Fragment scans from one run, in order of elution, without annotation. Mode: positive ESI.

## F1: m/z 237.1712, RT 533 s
(67.053,84)
(69.034,343)
(79.054,146)
(81.071,206)
(91.053,203)
(93.070,525)
(94.073,65)
(95.084,78)
(105.069,114)
(106.072,38)
(107.085,1000)
(108.089,172)
(109.066,98)
(109.100,292)
(111.080,150)
(119.085,110)
(120.093,45)
(121.102,82)
(123.081,48)
(123.116,80)
(131.087,36)
(133.103,83)
(135.082,189)
(135.116,592)
(136.121,69)
(137.098,41)
(145.102,40)
(151.109,35)
(153.098,37)
(159.116,133)
(161.098,36)
(161.131,49)
(163.114,71)
(177.166,57)
(189.130,37)
(219.178,74)

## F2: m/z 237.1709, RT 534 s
(67.055,125)
(69.033,685)
(69.070,135)
(77.037,69)
(79.052,104)
(81.070,216)
(85.064,105)
(91.054,322)
(92.057,72)
(93.070,779)
(94.072,72)
(95.086,191)
(97.066,66)
(105.071,227)
(107.086,1000)
(108.088,190)
(109.064,93)
(109.101,432)
(111.082,202)
(119.085,110)
(121.060,67)
(121.104,174)
(123.078,110)
(123.117,293)
(133.100,129)
(135.080,328)
(135.118,716)
(136.120,211)
(145.100,151)
(147.093,58)
(147.124,62)
(149.097,70)
(159.119,95)
(161.134,99)
(163.111,127)
(219.174,119)

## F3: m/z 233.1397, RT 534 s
(67.054,35)
(69.074,30)
(79.054,132)
(81.069,47)
(83.047,26)
(91.053,197)
(93.070,344)
(95.083,43)
(105.070,184)
(107.086,1000)
(109.064,74)
(109.102,51)
(111.082,27)
(119.084,69)
(121.067,42)
(131.086,47)
(133.101,63)
(135.080,64)
(135.118,295)
(142.076,26)
(143.085,32)
(145.068,25)
(145.101,62)
(147.115,29)
(149.090,28)
(151.073,51)
(153.091,49)
(157.098,43)
(159.085,25)
(159.115,26)
(161.097,143)
(162.105,26)
(172.181,23)
(173.099,25)
(187.127,22)

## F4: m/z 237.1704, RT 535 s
(67.055,165)
(69.034,775)
(69.069,76)
(71.050,73)
(79.056,123)
(81.069,233)
(83.048,71)
(91.054,257)
(93.070,937)
(94.072,107)
(95.085,200)
(97.068,89)
(105.069,197)
(107.086,1000)
(108.087,148)
(109.066,128)
(109.101,467)
(110.103,80)
(111.080,323)
(119.086,139)
(121.064,87)
(121.107,90)
(123.080,93)
(123.118,237)
(133.101,116)
(135.081,381)
(135.116,895)
(136.123,109)
(137.098,88)
(145.103,73)
(149.097,74)
(159.119,76)
(161.133,127)
(163.112,70)
(175.154,72)
(219.173,180)

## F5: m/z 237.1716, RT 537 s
(67.053,130)
(69.034,873)
(69.068,199)
(71.053,82)
(79.052,208)
(81.069,323)
(85.063,103)
(91.056,188)
(92.057,83)
(93.071,1000)
(94.073,95)
(95.087,243)
(97.064,129)
(99.047,106)
(105.072,413)
(107.085,745)
(109.066,110)
(109.102,590)
(111.082,363)
(119.055,72)
(119.086,286)
(121.075,105)
(121.100,176)
(123.118,352)
(133.102,199)
(135.083,254)
(135.116,984)
(136.121,104)
(145.098,143)
(149.093,197)
(159.117,141)
(161.096,228)
(161.129,158)
(163.111,203)
(176.117,123)
(219.175,212)

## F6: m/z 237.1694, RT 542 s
(67.053,89)
(69.033,78)
(69.070,80)
(71.048,60)
(79.056,239)
(81.070,1000)
(91.055,123)
(93.070,267)
(95.085,255)
(97.068,67)
(97.099,63)
(105.071,431)
(107.087,593)
(108.090,62)
(109.076,90)
(109.101,178)
(110.103,62)
(111.079,73)
(119.084,325)
(120.090,62)
(121.101,209)
(123.120,121)
(125.098,175)
(133.102,162)
(135.117,503)
(143.103,81)
(145.100,228)
(147.117,99)
(149.129,85)
(159.119,124)
(161.097,292)
(161.128,92)
(162.097,145)
(175.110,59)
(175.151,90)
(201.162,66)

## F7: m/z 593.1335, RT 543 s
(107.042,35)
(207.064,55)
(217.150,31)
(329.056,30)
(345.096,1000)
(345.214,52)
(346.097,183)
(347.105,37)
(369.135,35)
(431.722,43)
(549.136,50)
(549.210,30)

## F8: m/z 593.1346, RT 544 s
(137.148,23)
(291.141,23)
(345.097,1000)
(345.229,48)
(346.096,196)
(347.088,23)
(347.165,23)
(415.237,23)
(550.152,23)

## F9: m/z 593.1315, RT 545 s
(87.021,30)
(127.042,22)
(207.067,61)
(219.219,27)
(252.097,24)
(299.110,24)
(325.186,24)
(345.095,1000)
(346.103,214)
(387.112,23)
(415.246,23)
(429.278,27)
(483.170,22)
(488.027,23)
(549.156,27)
(550.167,25)

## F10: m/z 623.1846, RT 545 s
(71.048,67)
(85.026,100)
(129.055,120)
(207.069,103)
(315.086,1000)
(316.088,215)
(317.085,67)
(319.211,54)
(477.130,54)
(583.908,93)

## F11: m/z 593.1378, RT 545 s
(147.126,27)
(159.082,27)
(207.064,61)
(211.233,25)
(327.126,32)
(333.045,26)
(345.097,1000)
(346.096,232)
(357.225,25)
(549.141,35)
(549.207,25)

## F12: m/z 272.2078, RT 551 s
(71.050,204)
(73.063,42)
(79.058,52)
(81.071,42)
(83.083,94)
(85.064,180)
(93.070,91)
(97.102,203)
(100.082,51)
(105.074,42)
(107.086,199)
(108.089,47)
(109.101,102)
(119.085,163)
(125.096,737)
(126.101,72)
(127.108,108)
(133.100,129)
(134.082,59)
(135.120,58)
(139.123,51)
(143.107,1000)
(144.112,111)
(145.102,150)
(146.106,59)
(147.117,81)
(150.098,49)
(151.112,95)
(160.128,46)
(161.095,54)
(161.132,45)
(173.136,48)
(201.161,56)
(217.156,63)

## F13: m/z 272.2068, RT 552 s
(69.033,41)
(71.049,235)
(73.065,41)
(81.068,43)
(83.049,32)
(83.087,54)
(85.065,127)
(93.070,69)
(95.087,37)
(97.063,28)
(97.102,108)
(105.069,95)
(107.085,275)
(108.087,54)
(109.101,58)
(119.092,52)
(121.099,31)
(125.097,664)
(126.102,32)
(127.049,41)
(127.112,141)
(131.127,34)
(143.108,1000)
(144.108,46)
(145.103,102)
(146.109,34)
(147.121,156)
(149.095,48)
(151.113,123)
(159.116,39)
(161.096,36)
(175.147,60)
(180.150,32)
(201.167,35)
(218.162,39)
(237.118,39)

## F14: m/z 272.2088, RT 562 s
(67.054,36)
(71.049,224)
(79.054,66)
(81.069,41)
(83.085,73)
(85.062,141)
(93.075,40)
(97.100,138)
(105.071,99)
(107.085,222)
(108.089,38)
(109.107,62)
(119.084,45)
(121.109,52)
(125.096,652)
(126.099,83)
(130.093,40)
(135.117,39)
(143.107,1000)
(143.160,50)
(144.108,73)
(145.097,89)
(147.115,218)
(159.123,43)

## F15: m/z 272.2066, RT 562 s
(69.031,59)
(71.048,331)
(72.098,48)
(79.054,41)
(81.073,65)
(83.083,107)
(85.064,208)
(97.100,198)
(105.072,52)
(106.077,42)
(107.086,221)
(109.113,46)
(119.087,58)
(125.096,567)
(126.098,81)
(127.110,165)
(131.089,46)
(137.107,38)
(143.107,1000)
(144.107,61)
(145.111,175)
(149.094,95)
(149.130,51)
(190.135,49)

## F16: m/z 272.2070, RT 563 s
(69.033,31)
(69.070,28)
(71.049,281)
(72.052,26)
(73.066,27)
(79.048,25)
(81.067,78)
(83.084,41)
(85.064,138)
(93.071,41)
(97.102,68)
(105.069,107)
(107.086,195)
(109.104,42)
(119.085,53)
(125.096,590)
(126.099,27)
(127.112,120)
(133.103,34)
(135.120,33)
(143.106,1000)
(144.109,83)
(145.100,125)
(146.131,33)
(147.117,51)
(159.115,54)
(161.090,35)
(201.159,32)

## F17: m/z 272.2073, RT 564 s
(69.031,70)
(71.049,334)
(73.067,56)
(83.050,76)
(83.085,50)
(85.064,134)
(86.066,45)
(93.067,32)
(95.084,57)
(97.099,139)
(105.070,116)
(107.085,284)
(119.085,142)
(121.100,69)
(125.096,868)
(126.100,110)
(127.113,109)
(133.104,45)
(143.107,1000)
(144.105,85)
(145.101,181)
(147.119,98)
(151.113,49)
(205.208,34)
(232.078,37)
(237.180,38)

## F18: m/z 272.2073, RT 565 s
(69.029,32)
(69.073,64)
(71.049,334)
(73.065,91)
(81.068,31)
(83.047,31)
(83.086,47)
(85.065,145)
(95.090,34)
(97.104,176)
(98.115,34)
(105.072,74)
(107.086,222)
(109.100,68)
(119.086,114)
(121.102,45)
(122.111,31)
(125.096,831)
(126.101,35)
(127.111,158)
(128.062,31)
(133.110,52)
(135.116,78)
(143.107,1000)
(144.109,89)
(145.103,248)
(146.098,58)
(146.128,51)
(147.122,104)
(149.089,35)
(151.113,73)
(159.119,70)
(160.118,45)
(201.161,54)
(217.211,34)
(219.175,34)

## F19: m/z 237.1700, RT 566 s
(67.054,160)
(69.070,116)
(71.050,244)
(77.038,111)
(79.055,136)
(81.069,450)
(83.049,149)
(91.052,260)
(93.069,487)
(95.083,259)
(97.059,115)
(97.101,89)
(105.069,507)
(107.086,661)
(109.100,242)
(110.100,92)
(117.073,88)
(119.088,160)
(121.068,142)
(121.100,183)
(123.081,108)
(123.120,101)
(125.094,103)
(127.110,87)
(131.086,142)
(133.102,213)
(135.081,101)
(135.116,221)
(145.100,495)
(147.115,132)
(149.127,188)
(151.111,1000)
(152.111,98)
(159.115,283)
(161.094,283)
(201.157,91)

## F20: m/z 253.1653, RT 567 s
(71.049,483)
(72.051,65)
(79.052,65)
(81.073,58)
(83.083,63)
(85.064,61)
(86.033,59)
(91.054,52)
(93.069,116)
(95.088,58)
(105.070,126)
(107.086,102)
(109.066,143)
(109.103,51)
(119.087,84)
(121.065,238)
(125.097,131)
(127.109,362)
(128.114,49)
(131.077,54)
(133.104,137)
(135.081,251)
(143.098,56)
(145.101,161)
(147.080,65)
(147.115,140)
(149.100,58)
(150.098,52)
(151.111,93)
(157.100,58)
(159.120,71)
(161.097,1000)
(162.095,60)
(163.112,71)
(175.111,140)
(217.162,71)

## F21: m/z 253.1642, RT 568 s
(69.069,115)
(71.048,894)
(79.053,106)
(83.055,56)
(83.085,58)
(85.065,132)
(91.055,58)
(93.071,95)
(95.086,81)
(97.103,109)
(105.069,219)
(107.086,324)
(109.063,151)
(109.100,101)
(119.086,117)
(121.065,316)
(123.076,73)
(125.096,305)
(127.112,310)
(131.087,67)
(133.098,110)
(135.080,372)
(143.101,225)
(145.100,277)
(146.072,106)
(147.079,75)
(147.116,83)
(149.095,88)
(151.110,110)
(157.101,85)
(159.117,99)
(161.096,1000)
(162.098,173)
(163.106,98)
(175.114,185)
(217.159,123)

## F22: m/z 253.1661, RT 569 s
(69.070,150)
(71.049,1000)
(79.052,140)
(81.072,138)
(83.048,156)
(83.086,143)
(85.064,193)
(91.055,129)
(93.069,271)
(97.101,136)
(105.070,273)
(107.085,517)
(109.063,140)
(109.102,124)
(119.084,185)
(121.064,402)
(121.102,108)
(125.097,668)
(126.095,69)
(127.111,366)
(128.115,65)
(131.085,111)
(133.104,122)
(135.081,372)
(135.120,148)
(143.107,821)
(145.100,341)
(147.118,321)
(149.097,93)
(151.116,70)
(157.104,105)
(161.096,900)
(162.100,67)
(165.119,68)
(175.113,163)
(189.165,93)

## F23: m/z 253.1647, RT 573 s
(69.069,75)
(71.049,430)
(73.066,53)
(79.054,58)
(81.069,89)
(83.049,65)
(83.084,90)
(85.065,196)
(91.055,46)
(93.073,56)
(95.087,50)
(97.101,214)
(105.070,171)
(107.086,514)
(108.087,49)
(109.063,91)
(109.100,48)
(111.078,48)
(119.086,85)
(121.068,33)
(121.102,58)
(125.096,1000)
(126.099,74)
(127.111,35)
(133.097,39)
(135.112,74)
(143.107,870)
(144.111,53)
(145.104,69)
(147.081,41)
(147.118,278)
(157.099,39)
(161.095,109)
(163.110,68)
(165.130,59)
(175.110,49)

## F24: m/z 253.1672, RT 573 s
(69.033,62)
(69.070,73)
(71.049,498)
(73.064,64)
(79.055,38)
(81.068,70)
(83.048,119)
(83.087,116)
(85.064,339)
(89.059,78)
(93.073,46)
(95.086,43)
(97.100,191)
(105.070,167)
(107.085,531)
(109.101,57)
(111.080,35)
(119.086,118)
(121.100,51)
(125.096,1000)
(126.102,94)
(127.111,57)
(133.100,56)
(135.116,97)
(143.107,706)
(144.110,107)
(145.102,143)
(146.105,40)
(147.078,38)
(147.116,353)
(148.117,79)
(149.098,37)
(161.096,101)
(163.114,45)
(165.128,37)
(189.163,35)

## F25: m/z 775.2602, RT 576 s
(199.116,67)
(200.118,57)
(207.066,1000)
(208.070,202)
(225.065,41)
(227.108,172)
(245.116,299)
(246.124,55)
(263.116,52)
(333.085,46)
(369.119,251)
(370.119,90)
(407.174,77)
(461.485,43)
(607.432,39)

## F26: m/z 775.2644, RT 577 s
(175.037,31)
(176.033,31)
(199.106,61)
(199.148,25)
(207.065,1000)
(208.069,165)
(209.072,40)
(227.108,142)
(245.116,345)
(246.120,63)
(351.105,24)
(369.123,282)
(369.267,27)
(370.125,25)
(407.163,41)
(702.477,27)
(769.119,24)

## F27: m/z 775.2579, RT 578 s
(175.042,30)
(199.116,60)
(207.065,1000)
(208.069,111)
(227.106,120)
(228.108,30)
(245.117,286)
(246.120,33)
(369.121,138)
(370.111,37)
(370.168,21)

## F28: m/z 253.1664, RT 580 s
(69.034,46)
(71.050,407)
(73.064,97)
(79.051,34)
(81.071,78)
(83.048,58)
(83.084,72)
(85.063,243)
(89.060,49)
(91.051,62)
(93.070,71)
(95.084,33)
(97.101,213)
(105.071,130)
(107.086,478)
(108.090,42)
(109.066,33)
(109.100,33)
(111.082,63)
(119.085,106)
(121.103,40)
(125.097,1000)
(126.099,111)
(127.108,49)
(133.101,130)
(135.114,83)
(143.107,719)
(144.110,55)
(145.100,82)
(147.119,171)
(151.112,209)
(159.113,41)
(161.098,104)
(163.131,36)
(165.127,41)
(217.173,33)

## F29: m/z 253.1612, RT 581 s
(67.054,71)
(69.034,74)
(71.048,777)
(72.050,55)
(73.063,130)
(81.069,106)
(83.049,117)
(83.084,98)
(85.064,279)
(91.054,71)
(93.069,107)
(95.088,64)
(97.065,47)
(97.100,236)
(105.070,304)
(107.086,639)
(108.091,88)
(109.068,73)
(109.103,98)
(117.072,48)
(119.087,150)
(121.074,74)
(121.098,92)
(125.096,1000)
(126.099,80)
(131.083,77)
(133.105,59)
(135.120,70)
(143.106,857)
(145.101,144)
(147.116,194)
(151.112,236)
(157.100,93)
(161.096,105)
(161.145,78)
(165.121,48)

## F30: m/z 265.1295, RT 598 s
(67.054,50)
(77.041,31)
(79.053,135)
(81.067,68)
(83.049,1000)
(84.052,47)
(85.066,49)
(93.072,128)
(95.086,65)
(105.068,88)
(107.048,83)
(107.087,47)
(109.100,77)
(111.044,34)
(121.064,247)
(121.091,39)
(122.072,44)
(125.063,109)
(131.086,43)
(145.062,40)
(148.077,37)
(149.067,40)
(151.073,38)
(167.074,204)
(168.083,53)

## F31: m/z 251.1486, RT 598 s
(67.055,60)
(69.066,98)
(79.055,91)
(80.064,56)
(81.069,77)
(83.048,117)
(91.055,150)
(92.060,69)
(93.069,329)
(95.085,119)
(105.068,129)
(106.072,62)
(107.086,1000)
(108.089,123)
(109.063,121)
(109.101,212)
(111.052,71)
(119.087,214)
(121.063,60)
(121.103,117)
(123.074,93)
(125.096,71)
(131.085,168)
(133.101,136)
(135.115,116)
(136.124,64)
(143.110,112)
(145.104,173)
(147.081,54)
(147.114,101)
(157.100,58)
(159.114,54)
(171.120,80)
(173.094,89)
(177.092,66)
(187.141,100)

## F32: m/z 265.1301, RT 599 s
(77.034,33)
(79.053,126)
(83.049,1000)
(93.069,123)
(95.086,96)
(105.070,31)
(107.048,44)
(107.084,55)
(109.099,56)
(111.045,61)
(121.064,140)
(125.059,126)
(133.112,39)
(135.120,34)
(145.100,34)
(149.058,85)
(165.094,43)
(167.068,264)
(168.075,40)
(173.135,31)
(185.139,34)
(187.146,34)
(203.175,41)
(233.172,29)

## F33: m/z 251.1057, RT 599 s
(67.052,82)
(79.055,181)
(79.075,59)
(81.070,208)
(83.048,82)
(91.054,277)
(93.070,301)
(95.048,48)
(95.084,62)
(97.065,54)
(105.070,295)
(107.086,1000)
(108.090,79)
(109.103,87)
(111.050,101)
(119.085,154)
(121.100,163)
(123.084,50)
(129.070,52)
(131.086,143)
(133.101,69)
(134.103,49)
(135.121,135)
(136.101,47)
(145.105,113)
(147.116,56)
(149.094,69)
(159.078,55)
(159.113,72)
(161.137,60)
(173.092,49)
(173.130,172)
(177.094,99)
(181.129,54)
(187.140,52)
(215.143,100)

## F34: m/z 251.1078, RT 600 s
(65.039,75)
(67.054,99)
(69.072,89)
(71.048,79)
(79.052,255)
(81.071,143)
(83.051,59)
(91.053,349)
(92.059,59)
(93.072,380)
(95.085,166)
(105.069,323)
(107.085,1000)
(108.089,55)
(109.100,159)
(111.046,159)
(119.084,85)
(121.102,106)
(129.069,61)
(131.091,84)
(133.099,199)
(135.081,117)
(135.119,122)
(143.026,87)
(143.104,71)
(145.104,148)
(147.116,92)
(150.113,58)
(151.112,56)
(153.093,69)
(171.118,60)
(173.095,57)
(173.136,148)
(181.042,62)
(187.146,81)
(193.114,53)

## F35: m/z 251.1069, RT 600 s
(65.038,48)
(67.053,157)
(69.068,59)
(71.048,113)
(77.042,47)
(79.052,164)
(81.070,108)
(83.046,54)
(91.055,200)
(93.070,299)
(95.085,110)
(105.069,246)
(107.045,49)
(107.086,1000)
(108.090,100)
(109.098,123)
(111.041,74)
(119.061,74)
(119.088,135)
(121.098,171)
(123.080,63)
(125.098,56)
(131.085,115)
(133.101,63)
(135.116,113)
(143.105,58)
(144.093,50)
(145.100,116)
(147.118,51)
(149.098,69)
(149.134,81)
(159.119,49)
(173.135,63)
(177.089,51)
(195.047,65)
(233.154,56)

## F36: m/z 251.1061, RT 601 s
(65.041,86)
(67.054,95)
(71.049,55)
(73.057,69)
(79.055,128)
(81.070,204)
(83.045,55)
(91.055,202)
(93.067,321)
(95.086,122)
(105.069,279)
(106.070,58)
(107.087,1000)
(108.092,186)
(109.102,191)
(119.063,65)
(119.087,110)
(121.103,202)
(123.083,69)
(125.095,141)
(131.085,145)
(133.107,83)
(135.075,139)
(135.116,102)
(143.106,67)
(143.145,56)
(145.102,101)
(147.120,143)
(155.089,62)
(159.077,89)
(161.094,83)
(173.099,102)
(173.135,107)
(177.091,87)
(199.137,67)
(223.133,61)

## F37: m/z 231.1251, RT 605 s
(67.054,454)
(69.068,142)
(77.039,183)
(79.053,632)
(81.069,910)
(83.048,109)
(91.055,534)
(93.071,927)
(94.077,103)
(95.047,101)
(95.086,700)
(105.071,816)
(107.045,137)
(107.085,1000)
(108.092,131)
(109.062,106)
(109.102,376)
(111.048,277)
(117.071,224)
(119.086,665)
(121.066,128)
(121.102,225)
(123.081,182)
(129.071,198)
(130.077,168)
(131.087,465)
(133.103,233)
(135.117,317)
(145.104,441)
(147.127,114)
(159.079,139)
(159.118,200)
(173.095,174)
(173.124,149)
(187.154,150)
(215.143,155)

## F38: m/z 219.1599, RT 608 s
(67.053,67)
(69.068,83)
(81.069,79)
(91.055,148)
(93.069,94)
(95.085,62)
(97.066,99)
(105.070,199)
(107.083,142)
(108.081,53)
(109.066,47)
(109.104,132)
(111.080,553)
(117.071,48)
(119.088,240)
(121.098,86)
(123.078,63)
(131.089,74)
(133.100,95)
(134.101,47)
(135.081,89)
(135.116,128)
(143.082,65)
(145.104,159)
(147.121,143)
(148.136,59)
(159.117,174)
(161.097,91)
(162.109,44)
(163.110,284)
(176.168,43)
(177.124,67)
(189.126,820)
(190.132,130)
(204.149,1000)
(205.154,91)

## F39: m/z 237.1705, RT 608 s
(67.054,54)
(81.070,46)
(91.054,42)
(93.070,80)
(95.086,52)
(97.065,247)
(105.070,128)
(107.088,47)
(109.101,157)
(111.081,676)
(112.088,42)
(119.087,52)
(121.100,97)
(123.080,59)
(123.117,35)
(131.084,48)
(133.103,40)
(135.080,122)
(135.115,47)
(137.097,27)
(145.099,67)
(147.118,124)
(149.096,57)
(159.117,36)
(161.098,60)
(163.110,190)
(164.122,68)
(176.116,42)
(177.128,39)
(189.127,375)
(190.131,66)
(201.163,27)
(204.150,828)
(205.156,129)
(219.176,1000)
(220.176,225)

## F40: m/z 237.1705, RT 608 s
(67.054,31)
(81.071,23)
(93.069,34)
(95.085,41)
(97.066,162)
(105.069,73)
(107.084,41)
(109.100,83)
(111.080,519)
(112.084,26)
(119.085,42)
(121.101,59)
(123.082,30)
(123.116,33)
(133.100,32)
(135.080,129)
(135.115,58)
(137.096,34)
(145.099,46)
(147.118,129)
(149.095,43)
(159.116,56)
(161.095,32)
(161.130,24)
(163.111,164)
(164.117,38)
(176.122,26)
(177.129,28)
(189.128,245)
(190.134,47)
(204.151,589)
(205.157,85)
(219.175,1000)
(220.177,132)

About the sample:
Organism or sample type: Eremophila latrobei
Acquired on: micrOTOF-Q II
Preparation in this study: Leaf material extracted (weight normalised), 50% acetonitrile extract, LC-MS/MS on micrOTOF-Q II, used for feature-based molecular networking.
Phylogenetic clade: h10
Material: leaf extract
Setting: eremean
Data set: Plant tribe Myoporeae: 291 species and subspecies
